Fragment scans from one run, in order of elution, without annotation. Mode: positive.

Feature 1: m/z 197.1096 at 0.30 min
strong (>30%): 98.9462 116.9584 132.9330 138.0419 150.9458 154.0509
medium (5-30%): 70.0319 70.9253 72.9041 83.0294 98.0307 110.0437 123.0169 124.0871 134.9726 142.9306 153.0423 168.9581 169.1120 173.9645 195.0676 197.1096

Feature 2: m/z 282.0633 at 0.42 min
strong (>30%): 182.0397 210.0375 210.0733 238.0706
medium (5-30%): 239.0731 282.0626
weak (<5%): 98.9471 183.0415 194.0384 211.0381 211.0771

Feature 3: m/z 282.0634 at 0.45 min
strong (>30%): 182.0403 210.0369 210.0739 238.0706
medium (5-30%): 183.0414 211.0416 239.0739 282.0625
weak (<5%): 98.9465 110.0440 134.9719 194.0414 195.0474 211.0775

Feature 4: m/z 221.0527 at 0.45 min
strong (>30%): 98.9459 116.9587
medium (5-30%): 132.9331 134.9725 150.9460 152.9857
weak (<5%): 70.9253 71.9185 99.9512 142.9294 168.9569 171.0054

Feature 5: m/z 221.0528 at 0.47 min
strong (>30%): 98.9460 116.9590
medium (5-30%): 132.9329 134.9720 142.9282 150.9472 152.9840
weak (<5%): 70.9252 71.9184 72.9034 110.0412 118.9632 120.9891 181.0262 188.0531

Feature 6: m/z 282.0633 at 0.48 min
strong (>30%): 182.0403 210.0377 210.0744 238.0706
medium (5-30%): 183.0432 211.0414 211.0746 239.0733 282.0629
weak (<5%): 98.9464 110.0426 194.0414

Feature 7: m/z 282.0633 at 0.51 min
strong (>30%): 182.0400 210.0374 210.0731 238.0701
medium (5-30%): 98.9459 116.9594 211.0397 211.0778 239.0740 282.0636
weak (<5%): 110.0443 130.9763 183.0418 194.0427 195.0480

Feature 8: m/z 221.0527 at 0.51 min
strong (>30%): 98.9461
medium (5-30%): 116.9601 134.9717
weak (<5%): 71.9202 99.9486 102.9392 120.9815 132.9342 150.9439 152.9861

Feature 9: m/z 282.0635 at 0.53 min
strong (>30%): 182.0400 210.0369 210.0736 238.0699
medium (5-30%): 98.9458 183.0444 239.0724 282.0634
weak (<5%): 110.0440 116.9596 148.9880 156.0552 167.0536 194.0410 195.0437 211.0405 211.0799

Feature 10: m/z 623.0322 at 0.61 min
strong (>30%): 477.9848 540.0037 558.0153 623.0319
medium (5-30%): 125.9661 269.9240 287.9351 289.9315 290.9155 331.9439 351.9520 353.9474 393.9629 413.9709 415.9657 455.9829 457.9796 475.9894 541.0056
weak (<5%): 329.9477 333.9386 373.9554

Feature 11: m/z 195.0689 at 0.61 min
strong (>30%): 138.0415
medium (5-30%): 70.0317 83.0293 98.0302 109.0130 110.0434 123.0166 124.0868 132.9339 139.0445 142.9296 150.9459 154.0497 195.0678
weak (<5%): 70.9246 72.9046 98.9459 111.9579 114.9198 155.9520 169.1124

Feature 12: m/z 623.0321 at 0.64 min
strong (>30%): 477.9857 540.0041 558.0157 623.0313
medium (5-30%): 269.9242 287.9349 289.9316 290.9157 329.9481 331.9439 351.9520 393.9632 413.9716 415.9667 455.9833 457.9775 475.9901 541.0065
weak (<5%): 291.9275 353.9459 373.9572 395.9600

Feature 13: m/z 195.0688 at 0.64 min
strong (>30%): 138.0418
medium (5-30%): 70.0315 72.9040 83.0286 98.0326 110.0434 123.0163 132.9334 139.0450 142.9306 150.9468 154.0508 195.0693
weak (<5%): 69.0102 70.9240 109.0102 111.9565 114.9213 124.0858 153.0446 155.9534 169.1151

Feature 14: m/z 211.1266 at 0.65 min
strong (>30%): 70.0317 98.0307 114.0635 138.1039 154.0510 183.1293 211.1256
medium (5-30%): 68.0152 86.0652 98.9496 110.0328 111.9991 126.0537 127.0606 132.9341 139.1073 150.9452 153.0422 155.0555 155.1324 166.1019 209.1096

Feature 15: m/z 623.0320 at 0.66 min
strong (>30%): 477.9853 540.0041 558.0148 623.0312
medium (5-30%): 269.9238 289.9316 290.9153 331.9437 351.9511 373.9565 393.9634 413.9705 415.9663 455.9832 457.9799 475.9893 541.0056
weak (<5%): 274.9192 287.9346 291.9271 329.9473 353.9465

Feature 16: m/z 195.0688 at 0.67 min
strong (>30%): 138.0421
medium (5-30%): 83.0291 98.0314 109.0126 110.0441 123.0172 124.0858 132.9332 139.0449 150.9461 154.0514 195.0685
weak (<5%): 69.0112 70.0314 70.9244 72.9039 90.9203 111.9563 141.1151 142.9288 155.9503 169.1107

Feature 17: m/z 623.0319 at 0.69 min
strong (>30%): 477.9857 540.0046 558.0145 623.0319
medium (5-30%): 269.9245 287.9353 289.9308 290.9154 291.9261 329.9474 331.9439 351.9505 353.9472 373.9551 393.9634 413.9709 415.9666 455.9828 457.9780 475.9892 541.0071
weak (<5%): 333.9396

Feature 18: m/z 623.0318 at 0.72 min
strong (>30%): 477.9858 540.0043 558.0153 623.0320
medium (5-30%): 289.9312 290.9150 331.9442 351.9513 353.9470 393.9638 413.9706 415.9665 455.9820 457.9794 475.9905 541.0059
weak (<5%): 269.9236 287.9343 329.9486 333.9412 373.9582 395.9595

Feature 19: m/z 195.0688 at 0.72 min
strong (>30%): 138.0419
medium (5-30%): 70.0320 72.9041 83.0291 98.0299 110.0435 123.0168 124.0859 132.9334 150.9451 154.0510 195.0685
weak (<5%): 98.9461 109.0120 111.0290 114.9212 139.0450 142.9312 153.0424 155.9504 168.9583 169.1126

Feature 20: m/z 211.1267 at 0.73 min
strong (>30%): 70.0316 98.0309 138.1040 154.0508 183.1297 211.1256
medium (5-30%): 86.0650 98.9462 110.0343 114.0633 127.0619 130.9371 130.9764 132.9330 137.0471 138.0453 139.1058 150.9453 153.0453 155.0584 155.1314 173.0872

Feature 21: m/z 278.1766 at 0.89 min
strong (>30%): 98.9461 116.9596
medium (5-30%): 91.0232 105.0426 117.0411 132.9329 134.9722 150.9445 152.9828 155.0644 176.9879 179.0643 182.0386 191.0662 192.0704 203.0644 204.0753 210.0392 210.0741 218.0918 233.1168 238.0697

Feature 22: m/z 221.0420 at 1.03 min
strong (>30%): 98.9461 107.0329 108.0401 116.9594 185.0627 186.0701
medium (5-30%): 134.9726 170.0484 221.0410
weak (<5%): 80.0205 99.9497 102.9405 109.0419 117.9615 146.0504 152.9866 159.0582 160.0621 169.0408 187.0774 188.0757

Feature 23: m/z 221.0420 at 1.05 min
strong (>30%): 98.9462 108.0404 185.0618 186.0700
medium (5-30%): 107.0329 116.9589 134.9718 152.9855 159.0560 221.0434
weak (<5%): 71.9182 80.0166 81.0269 99.9506 100.9439 120.0548 146.0510 158.0491 169.0425 170.0488

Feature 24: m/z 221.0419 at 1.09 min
strong (>30%): 98.9461 108.0400 116.9595 185.0623 186.0694
medium (5-30%): 107.0318 134.9711 170.0493 187.0738 221.0410
weak (<5%): 78.9973 80.0170 81.0244 99.9496 102.9378 109.0401 118.9905 152.9826 158.0502 159.0574 169.0419 184.0505

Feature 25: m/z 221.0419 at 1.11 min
strong (>30%): 98.9461 116.9592 185.0625
medium (5-30%): 107.0322 108.0400 134.9733 152.9844 186.0697 221.0417
weak (<5%): 80.0178 81.0243 159.0583 169.0422 170.0497

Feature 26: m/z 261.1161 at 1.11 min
strong (>30%): 98.9464
medium (5-30%): 116.9589 134.9715
weak (<5%): 99.9491 110.0455 130.9787 136.0467 148.9881 152.9858 157.9898 158.9731 162.0803 162.9977 176.9873

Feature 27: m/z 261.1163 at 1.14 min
strong (>30%): 98.9461 116.9593
medium (5-30%): 134.9722 152.9852
weak (<5%): 99.9496 107.0216 110.0437 130.9785 136.0500 162.9975 176.9858 194.9999 261.1197

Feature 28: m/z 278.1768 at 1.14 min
strong (>30%): 98.9463 116.9590
medium (5-30%): 91.0249 117.0428 129.0428 132.9329 134.9714 155.0620 158.9739 176.9874 182.0388 191.0649 203.0659 204.0723 205.0808 218.0911 233.1137 238.0703
weak (<5%): 179.0636 192.0659 193.0809 210.0732

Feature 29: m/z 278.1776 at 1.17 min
strong (>30%): 98.9463 116.9596
medium (5-30%): 91.0237 105.0436 117.0435 132.9324 134.9720 152.9859 179.0648 182.0387 191.0656 194.9967 203.0633 204.0725 205.0821 210.0357 210.0748 218.0903 233.1159 238.0709 278.1757
weak (<5%): 150.9460

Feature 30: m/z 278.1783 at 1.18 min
strong (>30%): 98.9462 116.9587
medium (5-30%): 91.0235 105.0433 117.0423 132.9341 134.9722 150.9470 152.9872 155.0615 158.9742 178.0575 179.0620 182.0415 191.0659 192.0718 195.0004 203.0687 210.0740 218.0897 233.1197 238.0696

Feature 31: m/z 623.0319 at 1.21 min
strong (>30%): 477.9852 540.0037 558.0155 623.0314
medium (5-30%): 269.9235 287.9357 289.9314 290.9145 329.9485 331.9444 333.9399 351.9514 393.9633 395.9605 413.9710 415.9666 455.9825 457.9785 475.9899 541.0062
weak (<5%): 291.9262 353.9453

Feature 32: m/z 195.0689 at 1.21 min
strong (>30%): 138.0415
medium (5-30%): 70.0316 83.0291 98.0315 110.0441 123.0171 132.9334 139.0445 142.9294 150.9454 154.0506 195.0684
weak (<5%): 69.0108 72.0471 72.9041 90.9179 109.0118 124.0856 153.0423 155.9508 169.1133

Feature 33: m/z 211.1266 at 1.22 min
strong (>30%): 70.0312 86.0644 98.0308 114.0648 138.1032 154.0513 183.1299 211.1261
medium (5-30%): 72.0111 90.9174 112.0001 125.0436 130.0430 137.0484 142.9286 148.9477 150.9454 153.0443 155.0546 155.1299 186.0355 187.0364

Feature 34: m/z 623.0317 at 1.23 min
strong (>30%): 477.9855 540.0036 558.0148 623.0311
medium (5-30%): 125.9656 269.9245 287.9352 289.9313 291.9268 329.9490 331.9440 333.9414 351.9511 353.9472 373.9565 393.9637 413.9709 415.9660 455.9829 457.9784 475.9897 541.0062

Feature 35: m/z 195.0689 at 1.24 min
strong (>30%): 138.0418
medium (5-30%): 70.0314 83.0288 98.0305 109.0117 110.0433 123.0162 132.9333 150.9456 154.0508 195.0676
weak (<5%): 70.9245 72.0481 72.9040 111.0458 114.9205 124.0862 139.0450 142.9305 153.0422 168.9574 169.1118

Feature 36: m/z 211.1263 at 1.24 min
strong (>30%): 70.0314 138.1032 154.0507 183.1283 211.1262
medium (5-30%): 72.0115 86.0658 98.0311 111.9974 114.0644 125.0428 127.0606 132.9331 150.9466 153.0421 155.0570 155.1302 167.1313 184.0241 186.0336 194.0979 209.1142

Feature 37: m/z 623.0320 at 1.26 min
strong (>30%): 477.9848 540.0040 558.0154 623.0314
medium (5-30%): 269.9237 287.9353 289.9313 290.9153 329.9485 331.9446 351.9509 353.9477 393.9636 395.9585 413.9709 415.9662 455.9829 457.9789 475.9893 541.0065
weak (<5%): 125.9658 291.9280

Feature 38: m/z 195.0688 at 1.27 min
strong (>30%): 138.0416
medium (5-30%): 70.0312 72.9045 83.0285 98.0311 110.0435 123.0168 124.0855 132.9337 150.9461 154.0503 195.0683
weak (<5%): 69.0105 70.9249 98.9465 109.0120 139.0454 142.9301 148.9505 153.0446 168.9572 169.1122

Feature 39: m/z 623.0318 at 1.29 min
strong (>30%): 477.9853 540.0043 558.0154 623.0315
medium (5-30%): 287.9355 289.9322 290.9148 329.9475 331.9447 351.9517 353.9473 393.9633 395.9604 413.9702 415.9661 455.9824 457.9792 475.9891 541.0057
weak (<5%): 269.9238 291.9265 373.9578

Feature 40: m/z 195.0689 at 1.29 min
strong (>30%): 110.0431 138.0416
medium (5-30%): 70.0312 72.9041 83.0292 98.0304 109.0115 123.0167 124.0852 132.9326 150.9459 154.0504 195.0683
weak (<5%): 90.9175 98.9453 114.9201 116.9587 137.0440 139.0453 142.9286 153.0434 155.9526

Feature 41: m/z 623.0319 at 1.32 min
strong (>30%): 477.9857 540.0040 558.0153 623.0319
medium (5-30%): 269.9236 289.9313 290.9149 331.9445 351.9519 353.9465 393.9638 413.9714 415.9664 455.9821 457.9785 475.9895 541.0072
weak (<5%): 125.9656 291.9275 333.9401 373.9571 478.9799

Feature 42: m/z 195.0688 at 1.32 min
strong (>30%): 138.0416 195.0687
medium (5-30%): 70.0315 72.9040 83.0284 110.0437 123.0169 124.0869 132.9329 139.0446 150.9461 154.0510
weak (<5%): 69.0129 70.9248 98.0310 109.0117 114.9199 142.9307 153.0449 155.9509 169.1126

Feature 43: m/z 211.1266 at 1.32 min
strong (>30%): 70.0322 98.0301 114.0642 138.1031 154.0507 211.1256
medium (5-30%): 72.0105 86.0655 96.0532 110.0323 127.0623 132.9340 137.0462 140.1203 150.9450 153.0421 155.1308 183.1291 186.0331
weak (<5%): 124.0497 149.9420 155.0582

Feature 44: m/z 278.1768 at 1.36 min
strong (>30%): 98.9462 116.9593
medium (5-30%): 91.0238 105.0409 117.0429 132.9342 134.9725 150.9452 152.9833 155.0620 179.0625 191.0657 194.9959 203.0652 205.0850 218.0902 233.1169 238.0672
weak (<5%): 129.0456 176.9890 178.0567 192.0719

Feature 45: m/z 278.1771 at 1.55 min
strong (>30%): 98.9463 116.9588
medium (5-30%): 91.0221 105.0416 117.0430 134.9715 152.9813 173.9662 176.9860 178.0565 179.0661 191.0673 204.0745 205.0816 210.0722 218.0928 233.1154 238.0683
weak (<5%): 192.0752 194.9940 195.0679 203.0654

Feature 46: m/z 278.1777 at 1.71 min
strong (>30%): 98.9462 116.9599
medium (5-30%): 91.0258 117.0424 129.0452 132.9338 134.9716 152.9830 155.0610 158.9729 191.0646 192.0685 205.0835 218.0911 233.1160 238.0682
weak (<5%): 105.0421 148.9913 155.9528 176.9856 178.0589 194.9990

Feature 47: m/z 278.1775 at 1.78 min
strong (>30%): 98.9464 116.9587
medium (5-30%): 91.0233 105.0420 117.0437 132.9337 134.9727 150.9438 152.9845 155.0624 179.0655 191.0654 192.0702 194.9966 203.0660 204.0734 205.0824 210.0754 218.0902 233.1170 238.0709
weak (<5%): 115.0260

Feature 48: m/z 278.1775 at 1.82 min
strong (>30%): 98.9462 116.9593
medium (5-30%): 105.0421 117.0420 132.9339 134.9716 150.9447 152.9850 155.0629 158.9748 178.0568 191.0652 195.0003 204.0762 205.0831 218.0918 233.1173
weak (<5%): 91.0254 176.9876 193.0820 210.0389 238.0726

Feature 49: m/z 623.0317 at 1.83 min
strong (>30%): 477.9854 540.0040 558.0142 623.0321
medium (5-30%): 125.9651 269.9230 287.9357 289.9306 329.9485 331.9445 351.9510 353.9472 393.9639 395.9597 413.9708 415.9664 455.9826 457.9794 475.9904 541.0082
weak (<5%): 290.9153 373.9565

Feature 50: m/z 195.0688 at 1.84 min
strong (>30%): 110.0436 138.0420
medium (5-30%): 70.0321 72.9037 83.0288 109.0119 123.0163 132.9327 150.9463 154.0508 195.0692
weak (<5%): 69.0107 70.9240 72.0488 98.0307 111.9568 124.0857 139.0431 142.9307 153.0424 168.9585 169.1112

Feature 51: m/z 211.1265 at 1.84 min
strong (>30%): 70.0324 98.0310 114.0631 138.1038 154.0499 183.1293 211.1269
medium (5-30%): 72.0109 86.0661 110.0320 113.0421 125.0448 126.0566 127.0621 130.9382 132.9338 137.0454 153.0429 166.1016 167.1294 186.0346 194.0985

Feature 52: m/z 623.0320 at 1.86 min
strong (>30%): 477.9852 540.0041 558.0153 623.0322
medium (5-30%): 287.9350 289.9305 331.9444 351.9507 373.9566 393.9635 413.9714 415.9673 455.9831 457.9776 475.9895 541.0069
weak (<5%): 125.9657 290.9158 291.9272 311.9368 353.9466 395.9586

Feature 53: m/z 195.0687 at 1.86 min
strong (>30%): 138.0417
medium (5-30%): 72.9041 83.0289 98.0305 110.0437 123.0164 124.0852 132.9331 139.0439 150.9458 154.0504 195.0680
weak (<5%): 70.0317 109.0117 141.1145 142.9302 169.1121

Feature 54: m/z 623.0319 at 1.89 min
strong (>30%): 477.9852 540.0040 558.0149 623.0315
medium (5-30%): 269.9235 287.9359 289.9314 290.9149 331.9451 351.9514 353.9477 373.9560 393.9638 395.9597 413.9704 415.9661 455.9835 457.9782 475.9898 541.0060
weak (<5%): 329.9477 333.9410

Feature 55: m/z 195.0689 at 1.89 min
strong (>30%): 138.0417
medium (5-30%): 70.0311 72.9037 83.0292 109.0107 110.0435 123.0167 132.9340 150.9454 154.0511 195.0682
weak (<5%): 69.0119 70.9246 72.0470 98.0301 114.9210 124.0854 139.0467 142.9300 169.1104

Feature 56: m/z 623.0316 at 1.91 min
strong (>30%): 477.9852 540.0038 558.0153 623.0312
medium (5-30%): 269.9241 287.9340 289.9312 290.9153 291.9267 329.9471 331.9445 351.9508 353.9464 393.9636 413.9713 415.9667 455.9830 457.9791 475.9893 541.0052
weak (<5%): 352.9353 373.9554

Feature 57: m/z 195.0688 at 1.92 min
strong (>30%): 138.0418
medium (5-30%): 70.0319 83.0297 98.0313 110.0436 123.0172 124.0865 132.9328 150.9461 154.0508 195.0679
weak (<5%): 69.0118 70.9257 72.9039 109.0114 139.0443 141.1128 142.9297 153.0427 155.9521 168.9595 169.1113

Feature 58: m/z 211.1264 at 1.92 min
strong (>30%): 70.0314 98.0308 138.1035 154.0511 183.1301 211.1265
medium (5-30%): 86.0650 114.0639 125.0446 126.0284 127.0610 130.9371 132.9345 134.0335 139.1050 142.9321 150.9458 153.0429 155.0571 155.1295 186.0361 194.0991

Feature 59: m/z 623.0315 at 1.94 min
strong (>30%): 477.9850 540.0038 558.0148 623.0306
medium (5-30%): 287.9347 289.9311 290.9146 331.9438 351.9508 393.9632 395.9596 413.9710 415.9662 455.9827 457.9774 475.9894 541.0070
weak (<5%): 269.9231 291.9261 333.9388 353.9462 373.9562

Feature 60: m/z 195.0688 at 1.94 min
strong (>30%): 138.0417
medium (5-30%): 70.0322 72.9039 98.0303 110.0438 123.0162 124.0858 132.9334 139.0454 150.9454 154.0510 195.0686
weak (<5%): 70.9243 83.0296 109.0118 111.0280 124.0215 142.9297 153.0431 155.9509 168.9589 169.1126

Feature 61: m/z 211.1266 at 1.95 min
strong (>30%): 70.0315 86.0648 98.0305 138.1031 154.0512 183.1298 211.1260
medium (5-30%): 72.0120 110.0311 111.9990 114.0632 125.0464 127.0620 130.9750 132.9328 137.0435 150.9449 153.0432 155.0604 155.1324 166.0982 186.0349

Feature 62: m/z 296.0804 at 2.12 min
strong (>30%): 236.0553 296.0795
medium (5-30%): 98.9466 116.9588 132.9345 168.0580 240.0482 268.0464 269.0486
weak (<5%): 150.9452 173.9399 180.0601 190.0246 191.9490 200.0521 201.0616 208.0237 228.0847 237.0606 252.9556 268.0814

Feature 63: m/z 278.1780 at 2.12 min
strong (>30%): 98.9459 116.9585
medium (5-30%): 105.0422 117.0437 132.9327 134.9712 155.0610 158.9767 176.9869 191.0646 204.0736 205.0814 210.0359 210.0704 233.1148 238.0681 278.1762
weak (<5%): 91.0238 192.0743 193.0846 217.0854 218.0908

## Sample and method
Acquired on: impact HD
Preparation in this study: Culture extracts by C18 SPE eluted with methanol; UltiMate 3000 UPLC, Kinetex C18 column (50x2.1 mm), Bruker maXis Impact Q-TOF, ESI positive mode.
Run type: pooled QC
Title: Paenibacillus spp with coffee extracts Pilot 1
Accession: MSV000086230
